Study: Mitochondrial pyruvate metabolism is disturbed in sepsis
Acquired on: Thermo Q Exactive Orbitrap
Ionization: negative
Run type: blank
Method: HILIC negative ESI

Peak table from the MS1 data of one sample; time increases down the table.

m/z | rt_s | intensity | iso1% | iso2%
401.265 | 1386 | 3.8e5 | - | -
326.068 | 1386 | 3.8e5 | - | -
485.286 | 1386 | 3.7e5 | - | -
525.318 | 1386 | 3.5e5 | - | -
523.339 | 1386 | 3.4e5 | - | -
262.121 | 1387 | 6.6e5 | - | -
374.180 | 1387 | 3.9e5 | - | -
450.234 | 1387 | 3.6e5 | - | -
252.087 | 1387 | 3.2e5 | - | -
453.296 | 1387 | 9.1e6 | - | -
455.312 | 1387 | 2.2e6 | 28 | -
165.056 | 1387 | 9.0e5 | - | -
467.276 | 1387 | 5.8e5 | - | -
555.329 | 1387 | 3.6e5 | - | -
299.168 | 1387 | 3.1e5 | - | -
116.929 | 1388 | 1.1e7 | - | -
238.144 | 1388 | 3.7e6 | 16 | -
220.134 | 1388 | 7.4e5 | - | -
324.120 | 1388 | 3.3e5 | - | -
509.323 | 1388 | 3.2e5 | - | -
174.020 | 1388 | 3.1e5 | - | -
406.207 | 1388 | 4.3e5 | - | -
281.222 | 1388 | 4.1e5 | - | -
309.150 | 1388 | 3.1e5 | - | -
209.105 | 1389 | 1.0e6 | - | -
437.222 | 1389 | 6.2e5 | - | -
493.328 | 1389 | 5.0e5 | - | -
386.253 | 1389 | 4.3e5 | - | -
385.269 | 1389 | 4.2e5 | - | -
315.227 | 1389 | 3.3e5 | - | -
475.278 | 1390 | 9.0e5 | - | -
450.296 | 1390 | 6.4e5 | - | -
497.323 | 1390 | 5.9e5 | - | -
226.180 | 1390 | 5.6e5 | - | -
322.131 | 1390 | 1.8e6 | - | -
336.147 | 1390 | 3.7e5 | - | -
260.149 | 1391 | 1.2e7 | 13 | -
436.218 | 1391 | 3.4e6 | - | -
454.299 | 1391 | 2.4e6 | 15 | -
481.291 | 1391 | 1.4e6 | 29 | -
286.128 | 1391 | 9.3e5 | - | -
388.196 | 1391 | 7.1e5 | - | -
271.165 | 1391 | 5.5e5 | - | -
513.318 | 1391 | 5.1e5 | - | -
229.152 | 1391 | 4.0e5 | - | -
465.297 | 1391 | 3.6e5 | - | -
97.066 | 1391 | 3.1e5 | - | -
223.145 | 1391 | 5.4e6 | - | -
308.146 | 1391 | 2.0e6 | - | -
508.347 | 1391 | 5.4e5 | - | -
126.092 | 1391 | 4.5e5 | - | -
439.317 | 1391 | 3.6e5 | - | -
227.154 | 1391 | 3.3e5 | - | -
437.222 | 1392 | 5.8e5 | - | -
248.165 | 1392 | 3.8e5 | - | -
507.344 | 1393 | 2.0e6 | - | -
580.433 | 1393 | 6.3e5 | 40 | -
525.354 | 1394 | 1.1e6 | 31 | -
328.248 | 1394 | 1.0e6 | - | -
354.063 | 1394 | 1.2e6 | - | -
509.287 | 1394 | 3.7e5 | - | -
201.113 | 1395 | 2.0e6 | - | -
172.134 | 1395 | 5.6e5 | - | -
226.150 | 1395 | 2.1e6 | - | -
226.152 | 1395 | 6.9e5 | - | -
353.279 | 1396 | 8.5e6 | 20 | -
270.243 | 1396 | 5.9e6 | 19 | -
224.148 | 1396 | 7.5e5 | - | -
99.009 | 1396 | 1.1e6 | - | -
262.180 | 1396 | 1.0e6 | - | -
225.100 | 1396 | 7.4e5 | - | -
215.092 | 1396 | 4.3e5 | - | -
226.154 | 1397 | 4.3e5 | - | -
539.334 | 1398 | 5.7e5 | - | -
179.108 | 1398 | 3.8e5 | - | -
282.134 | 1398 | 3.6e6 | - | -
244.118 | 1398 | 1.5e6 | - | -
129.092 | 1399 | 1.8e6 | - | -
271.154 | 1400 | 9.5e5 | - | -
325.175 | 1400 | 7.6e5 | - | -
301.212 | 1400 | 1.5e6 | - | -
372.201 | 1400 | 9.9e5 | - | -
315.118 | 1400 | 7.6e5 | - | -
334.177 | 1400 | 3.8e5 | - | -
195.102 | 1400 | 3.2e5 | - | -
283.137 | 1401 | 6.3e5 | - | -
100.077 | 1402 | 4.9e5 | - | -
164.084 | 1402 | 3.5e5 | - | -
241.192 | 1403 | 8.9e5 | - | -
224.092 | 1403 | 1.3e6 | - | -
210.113 | 1404 | 5.9e6 | - | -
297.181 | 1404 | 5.4e5 | - | -
315.199 | 1404 | 4.6e5 | - | -
338.268 | 1404 | 4.2e5 | - | -
300.144 | 1405 | 1.1e6 | - | -
185.118 | 1405 | 7.8e5 | - | -
348.156 | 1405 | 4.1e5 | - | -
316.139 | 1405 | 3.1e5 | - | -
244.155 | 1406 | 4.7e6 | - | -
314.196 | 1406 | 2.4e6 | - | -
180.103 | 1406 | 2.4e6 | 12 | -
298.165 | 1406 | 1.6e6 | - | -
99.009 | 1406 | 9.5e5 | - | -
211.117 | 1406 | 7.4e5 | - | -
313.184 | 1407 | 3.5e5 | - | -
314.160 | 1407 | 1.3e6 | 19 | -
198.088 | 1409 | 7.7e5 | - | -
110.025 | 1410 | 3.2e5 | - | -
212.137 | 1410 | 2.4e6 | - | -
86.061 | 1410 | 4.7e5 | - | -
379.295 | 1411 | 1.1e6 | - | -
159.103 | 1412 | 9.9e6 | - | -
139.076 | 1412 | 5.4e6 | 8 | -
282.206 | 1412 | 1.4e6 | 21 | -
99.009 | 1412 | 1.1e6 | - | -
258.170 | 1412 | 1.1e6 | - | -
245.158 | 1412 | 6.6e5 | - | -
344.262 | 1412 | 5.2e5 | - | -
209.137 | 1412 | 3.1e5 | - | -
215.128 | 1413 | 4.7e6 | - | -
251.116 | 1413 | 9.4e5 | - | -
221.129 | 1414 | 4.0e5 | - | -
319.214 | 1414 | 3.1e5 | - | -
182.155 | 1415 | 3.1e5 | - | -
399.322 | 1415 | 4.7e6 | - | -
343.258 | 1415 | 2.9e6 | - | -
196.098 | 1415 | 2.1e6 | - | -
226.139 | 1415 | 4.8e5 | - | -
206.118 | 1416 | 3.0e6 | - | -
283.238 | 1416 | 8.7e5 | - | -
225.160 | 1416 | 3.2e5 | - | -
199.097 | 1417 | 8.0e5 | - | -
216.132 | 1417 | 5.3e5 | - | -
340.303 | 1417 | 3.7e5 | - | -
166.051 | 1417 | 3.2e5 | - | -
329.207 | 1417 | 6.0e5 | - | -
332.162 | 1417 | 5.6e5 | - | -
254.158 | 1417 | 4.9e5 | - | -
356.169 | 1417 | 3.3e5 | - | -
323.196 | 1419 | 3.6e5 | - | -
127.113 | 1420 | 1.5e6 | - | -
212.165 | 1421 | 8.5e6 | 13 | -
339.300 | 1421 | 1.4e6 | - | -
292.154 | 1421 | 4.1e5 | - | -
267.179 | 1421 | 2.2e6 | - | -
284.113 | 1421 | 4.4e5 | - | -
207.122 | 1421 | 4.1e5 | - | -
265.131 | 1421 | 3.7e5 | - | -
313.248 | 1421 | 3.6e5 | - | -
358.185 | 1421 | 3.1e5 | - | -
316.211 | 1422 | 4.1e5 | - | -
226.140 | 1422 | 3.9e5 | - | -
316.167 | 1423 | 8.8e5 | - | -
213.124 | 1423 | 5.3e5 | - | -
273.181 | 1423 | 4.1e5 | - | -
343.185 | 1423 | 7.2e5 | - | -
283.165 | 1423 | 3.9e5 | - | -
238.108 | 1424 | 1.1e6 | - | -
295.201 | 1425 | 8.6e5 | - | -
219.102 | 1425 | 3.1e5 | - | -
264.123 | 1425 | 1.7e6 | - | -
223.082 | 1425 | 1.5e6 | - | -
224.165 | 1425 | 1.4e6 | 16 | -
168.139 | 1425 | 1.2e6 | - | -
208.098 | 1425 | 9.2e5 | - | -
211.097 | 1425 | 3.1e5 | - | -
99.009 | 1426 | 1.0e6 | - | -
411.322 | 1426 | 1.2e6 | 26 | -
355.222 | 1426 | 4.2e5 | - | -
252.087 | 1427 | 6.1e5 | - | -
250.144 | 1427 | 4.1e5 | - | -
220.097 | 1427 | 2.2e6 | - | -
211.063 | 1427 | 3.4e5 | - | -
207.150 | 1428 | 2.9e6 | - | -
375.277 | 1429 | 5.8e5 | - | -
269.194 | 1430 | 3.5e5 | - | -
270.134 | 1430 | 6.5e6 | 13 | -
467.312 | 1431 | 4.1e5 | - | -
327.227 | 1431 | 3.2e5 | - | -
141.092 | 1432 | 1.1e7 | 9 | -
253.155 | 1432 | 3.4e6 | - | -
222.149 | 1432 | 2.8e6 | 15 | -
99.009 | 1432 | 1.0e6 | - | -
276.136 | 1432 | 5.2e5 | - | -
510.328 | 1432 | 3.6e5 | - | -
293.222 | 1432 | 3.4e5 | - | -
300.180 | 1432 | 9.5e6 | 15 | -
213.113 | 1432 | 7.3e6 | - | -
123.082 | 1432 | 1.5e6 | - | -
274.129 | 1432 | 1.2e6 | - | -
169.123 | 1432 | 1.2e6 | - | -
271.084 | 1432 | 1.0e6 | - | -
229.144 | 1432 | 6.9e5 | - | -
181.123 | 1432 | 4.9e5 | - | -
260.149 | 1433 | 6.3e6 | 14 | -
184.098 | 1433 | 2.5e6 | - | -
287.197 | 1433 | 8.7e5 | - | -
225.113 | 1433 | 6.1e5 | - | -
242.145 | 1433 | 4.5e5 | - | -
208.153 | 1433 | 3.6e5 | - | -
